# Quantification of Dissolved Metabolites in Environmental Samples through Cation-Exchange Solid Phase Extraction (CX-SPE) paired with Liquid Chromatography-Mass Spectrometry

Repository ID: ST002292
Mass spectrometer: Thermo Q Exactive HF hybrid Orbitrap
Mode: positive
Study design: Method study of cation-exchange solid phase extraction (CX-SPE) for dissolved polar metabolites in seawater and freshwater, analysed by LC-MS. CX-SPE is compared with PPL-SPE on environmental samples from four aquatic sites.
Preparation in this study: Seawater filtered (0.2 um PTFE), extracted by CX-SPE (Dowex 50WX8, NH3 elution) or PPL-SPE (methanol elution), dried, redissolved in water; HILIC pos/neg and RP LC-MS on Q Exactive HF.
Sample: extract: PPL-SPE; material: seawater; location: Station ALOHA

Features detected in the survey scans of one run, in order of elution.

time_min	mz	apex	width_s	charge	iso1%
0.04	107.086	1.2e5	5	-	-
0.04	129.091	7.8e4	6	-	-
0.04	113.024	7.0e4	4	-	-
0.04	111.117	6.0e4	6	-	-
0.04	151.112	3.9e4	4	-	-
0.04	153.055	3.1e4	4	-	-
0.04	117.070	2.8e4	4	-	-
0.04	161.096	2.5e4	4	-	-
0.04	125.133	1.7e4	4	-	-
0.06	119.086	1.3e5	4	-	-
0.06	99.045	1.3e5	5	-	-
0.06	136.022	1.2e5	15	-	-
0.06	113.060	1.2e5	7	-	-
0.06	125.024	1.1e5	4	-	-
0.06	115.076	1.1e5	6	-	-
0.06	95.086	1.0e5	6	-	-
0.06	105.070	1.0e5	6	-	-
0.06	78.043	8.4e4	5	-	-
0.06	109.102	8.4e4	6	-	-
0.06	123.044	8.0e4	4	-	-
0.06	111.044	7.5e4	6	-	-
0.06	97.102	7.4e4	4	-	-
0.06	159.027	6.9e4	3	-	-
0.06	135.117	6.6e4	4	-	-
0.06	148.039	6.6e4	4	-	-
0.06	299.079	6.1e4	4	-	-
0.06	123.117	5.4e4	4	-	-
0.06	445.120	5.3e4	3	-	-
0.06	137.060	5.0e4	5	-	-
0.06	139.112	4.8e4	4	-	-
0.06	115.112	4.6e4	4	-	-
0.06	127.112	4.2e4	6	-	-
0.06	129.055	4.1e4	4	-	-
0.06	137.133	3.9e4	6	-	-
0.06	143.143	3.8e4	4	-	-
0.06	121.032	3.7e4	4	-	-
0.06	153.127	3.4e4	6	-	-
0.06	207.032	3.4e4	3	-	-
0.06	71.086	3.2e4	4	-	-
0.06	167.056	3.2e4	4	-	-
0.06	129.128	3.1e4	4	-	-
0.06	141.127	3.1e4	3	-	-
0.06	145.122	3.1e4	4	-	-
0.06	169.123	2.7e4	4	-	-
0.06	157.122	2.6e4	6	-	-
0.06	139.039	2.6e4	4	-	-
0.06	373.098	2.5e4	4	-	-
0.06	151.075	2.4e4	4	-	-
0.06	239.237	2.3e4	4	-	-
0.06	157.159	2.3e4	4	-	-
0.06	163.112	2.3e4	3	-	-
0.06	128.980	2.3e4	3	-	-
0.06	171.030	2.1e4	3	-	-
0.06	211.062	1.8e4	3	-	-
0.08	143.107	6.0e4	6	-	-
0.09	88.051	1.7e5	4	-	-
0.09	103.051	1.4e5	4	-	-
0.09	116.071	1.3e5	5	-	-
0.09	144.138	1.3e5	5	-	-
0.09	163.098	1.3e5	5	-	-
0.09	114.055	1.2e5	4	-	-
0.09	160.097	8.9e4	22	-	-
0.09	122.060	8.6e4	4	-	-
0.09	144.102	7.1e4	5	-	-
0.09	143.118	6.4e4	6	-	-
0.09	103.095	5.0e4	24	-	-
0.09	155.107	2.8e4	5	-	-
0.09	158.081	2.8e4	35	-	-
0.11	97.040	1.7e5	4	-	-
0.11	70.041	1.3e5	4	-	-
0.11	75.996	9.2e4	16	-	-
0.11	163.075	8.8e4	7	-	-
0.11	139.050	4.4e4	95	-	-
0.11	77.993	4.2e4	15	-	-
0.11	213.160	2.3e4	7	-	-
0.13	67.042	1.7e5	7	-	-
0.13	171.186	1.7e5	4	-	-
0.13	66.035	1.1e5	6	-	-
0.13	259.148	1.1e5	7	-	-
0.13	158.118	9.5e4	4	-	-
0.13	128.144	7.7e4	4	-	-
0.13	86.084	6.0e4	5	-	-
0.13	162.076	5.6e4	4	-	-
0.13	142.123	5.0e4	25	-	-
0.13	279.159	2.0e4	51	-	-
0.14	396.395	1.6e5	9	-	-
0.14	284.197	8.6e4	15	-	-
0.14	339.264	8.3e4	15	-	-
0.14	533.351	5.6e4	8	-	-
0.14	256.264	4.3e4	15	-	-
0.14	398.218	2.4e4	6	-	-
0.16	154.990	5.3e4	6	-	-
0.16	179.035	5.0e4	6	-	-
0.16	312.276	4.6e4	82	-	-
0.16	297.160	3.6e4	83	-	-
0.16	394.234	2.6e4	53	-	-
0.17	445.383	5.5e4	88	-	-
0.17	412.390	4.1e4	85	-	-
0.17	310.311	3.1e4	10	-	-
0.17	194.129	2.7e4	81	-	-
0.19	112.062	6.6e4	17	-	-
0.19	371.229	3.3e4	67	-	-
0.19	106.066	2.7e4	30	-	-
0.19	354.027	1.9e4	11	-	-
0.21	252.138	4.4e4	15	-	-
0.21	134.097	4.3e4	20	-	-
0.21	158.097	3.9e4	36	-	-
0.21	228.233	3.5e4	86	-	-
0.21	722.510	3.5e4	87	-	-
0.21	245.079	3.0e4	62	-	-
0.21	149.014	2.9e4	57	-	-
0.21	352.260	2.9e4	9	-	-
0.21	339.621	2.8e4	6	-	-
0.21	313.143	2.6e4	17	-	-
0.21	149.117	2.4e4	32	-	-
0.21	192.175	2.1e4	9	-	-
0.22	282.030	8.9e4	87	-	-
0.22	343.296	5.8e4	88	-	-
0.22	336.326	5.4e4	94	-	-
0.22	144.928	5.1e4	57	-	-
0.22	302.244	4.6e4	87	-	-
0.22	144.081	4.5e4	30	-	-
0.22	323.057	4.1e4	84	-	-
0.22	148.112	3.4e4	35	-	-
0.22	302.138	3.2e4	84	-	-
0.22	85.051	3.2e4	15	-	-
0.22	449.338	2.8e4	84	-	-
0.22	366.211	2.4e4	8	-	-
0.22	364.212	2.3e4	10	-	-
0.22	191.129	2.2e4	26	-	-
0.24	213.094	1.1e5	18	-	-
0.24	80.948	6.0e4	76	-	-
0.24	358.234	4.0e4	20	-	-
0.24	227.139	2.9e4	77	-	-
0.24	314.179	2.4e4	75	-	-
0.24	136.112	2.3e4	9	-	-
0.24	220.169	1.9e4	7	-	-
0.24	228.215	1.9e4	5	-	-
0.24	334.234	1.9e4	10	-	-
0.25	90.011	4.3e4	24	-	-
0.25	107.071	3.3e4	84	-	-
0.25	179.118	2.6e4	78	-	-
0.25	161.096	2.5e4	12	-	-
0.25	709.515	2.3e4	9	-	-
0.25	251.223	1.8e4	6	-	-
0.27	108.081	4.6e4	23	-	-
0.27	151.087	4.6e4	91	-	-
0.27	294.032	4.5e4	78	-	-
0.27	302.305	4.0e4	14	-	-
0.27	130.065	2.6e4	34	-	-
0.27	493.327	2.2e4	75	-	-
0.27	209.129	2.1e4	83	-	-
0.27	388.197	2.0e4	9	-	-
0.27	135.067	1.8e4	7	-	-
0.29	355.103	5.1e4	39	-	-
0.29	78.956	3.0e4	77	-	-
0.29	101.116	2.6e4	10	-	-
0.29	127.062	2.4e4	16	-	-
0.30	212.033	1.4e5	78	-	-
0.30	166.975	8.6e4	76	-	-
0.30	89.108	8.0e4	80	-	-
0.30	298.176	2.6e4	72	-	-
0.32	199.181	5.7e4	114	-	-
0.32	210.185	2.1e4	11	-	-
0.32	61.062	2.0e4	50	-	-
0.32	152.071	1.9e4	6	-	-
0.33	88.113	1.2e5	80	-	-
0.33	314.018	3.1e4	40	-	-
0.33	136.076	3.0e4	80	-	-
0.33	299.160	1.7e4	11	-	-
0.35	292.036	1.1e5	79	-	-
0.35	209.013	2.6e4	66	-	-
0.35	252.025	2.6e4	39	-	-
0.35	252.049	2.5e4	21	-	-
0.35	410.184	2.0e4	17	-	-
0.37	189.114	3.6e4	87	-	-
0.37	121.076	1.9e4	15	-	-
0.37	124.041	1.8e4	9	-	-
0.37	124.040	1.7e4	9	-	-
0.37	150.128	1.6e4	7	-	-
0.38	113.060	1.9e4	13	-	-
0.40	210.113	2.8e4	83	-	-
0.40	227.625	1.7e4	7	-	-
0.42	294.952	7.0e4	83	-	-
0.42	135.102	2.9e4	59	-	-
0.42	214.127	2.5e4	75	-	-
0.42	215.077	2.0e4	10	-	-
0.42	398.994	2.0e4	10	-	-
0.42	357.967	2.0e4	32	-	-
0.42	220.170	1.9e4	12	-	-
0.42	246.134	1.9e4	13	-	-
0.42	112.095	1.7e4	11	-	-
0.43	104.037	1.0e5	603	-	-
0.43	277.199	4.0e4	88	-	-
0.43	234.185	3.1e4	75	-	-
0.43	211.295	2.8e4	45	-	-
0.43	82.946	2.7e4	32	-	-
0.43	164.107	2.7e4	79	-	-
0.43	416.021	2.4e4	73	-	-
0.43	182.190	1.7e4	12	-	-
0.45	89.060	2.1e4	75	-	-
0.45	258.243	1.8e4	19	-	-
0.46	150.091	2.2e4	33	-	-
0.46	216.124	1.9e4	7	-	-
0.46	119.090	1.8e4	19	-	-
0.48	208.170	2.6e4	77	-	-
0.48	88.059	2.2e4	15	-	-
0.48	213.160	1.9e4	18	-	-
0.50	193.095	6.9e4	96	-	-
0.50	163.123	1.9e4	17	-	-
0.50	226.211	1.9e4	55	-	-
0.50	158.118	1.8e4	15	-	-
0.51	256.059	6.7e4	77	-	-
0.51	126.077	4.3e4	9	-	-
0.51	407.050	3.0e4	82	-	-
0.51	229.118	2.7e4	72	-	-
0.51	143.118	2.5e4	23	-	-
0.51	506.206	2.4e4	80	-	-
0.51	120.066	2.2e4	20	-	-
0.51	94.053	2.2e4	10	-	-
0.51	225.123	1.9e4	11	-	-
0.51	403.234	1.8e4	4	-	-
0.53	151.033	2.4e4	55	-	-
0.53	335.978	2.4e4	37	-	-
0.53	613.246	1.8e4	5	-	-
0.53	114.111	1.7e4	7	-	-
0.55	371.092	3.5e4	76	-	-
0.55	319.055	2.7e4	64	-	-
0.55	218.211	2.0e4	26	-	-
0.55	132.056	1.9e4	33	-	-
0.56	213.094	1.0e5	8	-	-
0.56	329.280	3.7e4	86	-	-
0.56	177.113	2.3e4	39	-	-
0.56	381.110	2.2e4	22	-	-
0.56	141.066	2.1e4	41	-	-
0.56	178.098	1.9e4	10	-	-
0.56	152.118	1.9e4	10	-	-
0.56	215.103	1.8e4	5	-	-
0.56	190.098	1.7e4	13	-	-
0.56	316.321	1.7e4	9	-	-
0.58	190.108	3.0e4	90	-	-
0.58	251.223	2.1e4	20	-	-
0.58	240.142	2.1e4	56	-	-
0.58	166.086	1.9e4	28	-	-
0.58	152.071	1.9e4	8	-	-
0.59	207.018	5.6e4	96	-	-
0.59	236.082	3.2e4	78	-	-
0.59	192.138	2.8e4	74	-	-
0.59	119.086	2.2e4	17	-	-
0.59	155.087	1.9e4	11	-	-
0.61	100.040	2.1e4	21	-	-
0.61	349.994	1.7e4	17	-	-
0.62	680.480	3.5e4	80	-	-
0.62	352.260	2.0e4	12	-	-
0.62	194.997	1.9e4	7	-	-
0.64	240.233	1.7e4	19	-	-
0.66	239.149	2.3e4	78	-	-
0.67	536.166	1.7e4	11	-	-
0.67	150.128	1.6e4	11	-	-
0.69	505.221	4.7e4	89	-	-
0.69	156.102	2.1e4	44	-	-
0.69	281.150	1.7e4	7	-	-
0.69	115.076	1.7e4	7	-	-
0.71	400.244	1.6e5	121	-	-
0.71	353.936	9.2e4	85	-	-
0.71	162.009	8.3e4	124	-	-
0.71	420.121	7.8e4	76	-	-
0.71	162.103	3.1e4	77	-	-
0.71	331.202	2.5e4	64	-	-
0.71	399.972	2.4e4	73	-	-
0.71	505.121	2.4e4	68	-	-
0.71	410.183	2.2e4	8	-	-
0.71	138.055	1.7e4	13	-	-
0.71	127.062	1.7e4	5	-	-
0.72	590.064	4.4e4	62	-	-
0.72	447.161	3.5e4	79	-	-
0.72	506.040	3.1e4	59	-	-
0.72	113.046	1.8e4	14	-	-
0.72	191.129	1.7e4	29	-	-
0.74	241.155	5.8e4	95	-	-
0.74	79.042	4.0e4	88	-	-
0.74	94.053	1.9e4	15	-	-
0.74	273.254	1.8e4	11	-	-
0.75	405.054	7.3e4	87	-	-
0.75	251.991	5.4e4	91	-	-
0.75	313.996	5.3e4	86	-	-
0.75	126.086	2.9e4	78	-	-
0.75	145.986	2.3e4	44	-	-
0.75	145.076	2.3e4	69	-	-
0.75	181.109	2.1e4	20	-	-
0.75	256.264	2.0e4	24	-	-
0.75	308.197	1.7e4	7	-	-
0.77	213.094	1.0e5	6	-	-
0.77	405.200	7.1e4	119	-	-
0.77	446.168	6.5e4	76	-	-
0.77	131.163	2.9e4	83	-	-
0.77	230.118	1.9e4	20	-	-
0.77	164.093	1.8e4	18	-	-
0.78	125.038	2.4e4	18	-	-
0.78	252.049	2.3e4	45	-	-
0.78	193.159	2.1e4	11	-	-
0.78	226.108	2.1e4	53	-	-
0.78	461.139	2.0e4	29	-	-
0.78	135.067	1.7e4	9	-	-
0.80	721.507	6.4e4	95	-	-
0.80	246.243	4.3e4	89	-	-
0.80	82.049	2.0e4	25	-	-
0.80	299.160	1.7e4	17	-	-
0.80	121.076	1.7e4	9	-	-
0.82	467.147	3.1e4	72	-	-
0.82	179.064	1.8e4	15	-	-
0.83	64.017	4.2e4	92	-	-
0.83	315.301	3.4e4	65	-	-
0.83	144.102	2.0e4	44	-	-
0.83	421.233	1.8e4	30	-	-
0.83	153.066	1.7e4	5	-	-
0.85	341.086	2.4e4	11	-	-
0.85	89.080	2.1e4	21	-	-
0.85	120.056	1.9e4	15	-	-
0.86	401.248	3.8e4	85	-	-
0.86	656.253	3.2e4	60	-	-
0.86	257.165	2.1e4	75	-	-
0.86	406.204	2.0e4	9	-	-
0.86	228.215	1.8e4	20	-	-
0.86	220.169	1.7e4	15	-	-
0.86	124.112	1.7e4	9	-	-
0.86	283.165	1.7e4	15	-	-
0.90	381.110	2.8e4	48	-	-
0.90	369.135	1.9e4	9	-	-
0.90	164.082	1.7e4	25	-	-
0.91	126.078	3.3e4	36	-	-
0.91	663.454	2.6e4	75	-	-
0.91	421.049	2.0e4	37	-	-
0.91	119.090	1.9e4	12	-	-
0.93	615.261	2.7e4	79	-	-
0.93	313.143	1.8e4	41	-	-
0.93	217.107	1.8e4	14	-	-
0.94	286.249	4.2e4	90	-	-
0.94	410.374	2.1e4	35	-	-
0.94	275.091	2.1e4	30	-	-
0.94	185.129	1.6e4	9	-	-
0.96	65.027	5.8e4	98	-	-
0.96	199.049	2.6e4	76	-	-
0.96	398.994	2.2e4	29	-	-
0.96	82.946	2.0e4	45	-	-
0.96	251.223	1.9e4	7	-	-
0.96	281.150	1.8e4	35	-	-
0.96	439.211	1.7e4	6	-	-
0.97	335.978	1.9e4	21	-	-
0.99	152.118	2.6e4	14	-	-
0.99	119.086	1.8e4	6	-	-
1.01	223.977	6.0e4	90	-	-
1.01	172.153	2.6e4	62	-	-
1.01	150.113	2.3e4	57	-	-
1.01	158.081	1.8e4	28	-	-
1.02	431.014	7.8e4	81	-	-
1.02	355.935	4.2e4	79	-	-
1.02	255.207	2.3e4	77	-	-
1.04	413.988	9.0e4	82	-	-
1.04	456.027	8.6e4	56	-	-
1.04	397.974	6.0e4	90	-	-
1.04	492.324	5.8e4	93	-	-
1.04	425.179	3.4e4	49	-	-
1.04	484.058	3.3e4	75	-	-
1.04	93.034	2.7e4	83	-	-
1.04	179.035	2.4e4	51	-	-
1.04	135.067	2.2e4	11	-	-
1.04	121.076	2.0e4	10	-	-
1.04	251.985	1.9e4	61	-	-
1.05	503.124	5.6e4	67	-	-
1.05	540.535	2.8e4	79	-	-
1.05	140.986	2.6e4	84	-	-
1.05	369.101	2.2e4	14	-	-
1.05	158.118	1.9e4	30	-	-
1.05	240.232	1.8e4	9	-	-
1.05	310.311	1.8e4	6	-	-
1.07	145.097	2.1e4	30	-	-
1.07	461.139	1.9e4	20	-	-
1.07	152.071	1.7e4	11	-	-
1.08	372.961	2.6e4	71	-	-
1.08	82.049	2.2e4	11	-	-
1.10	216.095	2.7e4	25	-	-
1.12	244.133	3.3e4	86	-	-
1.12	406.057	2.5e4	64	-	-
1.12	143.154	2.1e4	56	-	-
1.12	370.186	1.9e4	9	-	-
1.12	115.051	1.8e4	17	-	-
1.12	215.103	1.8e4	40	-	-
1.12	165.139	1.8e4	26	-	-
1.13	354.336	2.3e4	55	-	-
1.13	89.035	2.2e4	24	-	-
1.13	256.264	1.9e4	31	-	-
1.15	512.504	3.3e4	83	-	-
1.15	198.149	2.6e4	80	-	-
1.15	177.113	2.4e4	9	-	-
1.15	384.978	1.8e4	22	-	-
1.15	128.071	1.8e4	8	-	-
1.16	339.621	4.7e4	64	-	-
1.16	164.007	4.3e4	84	-	-
1.16	195.113	2.4e4	66	-	-
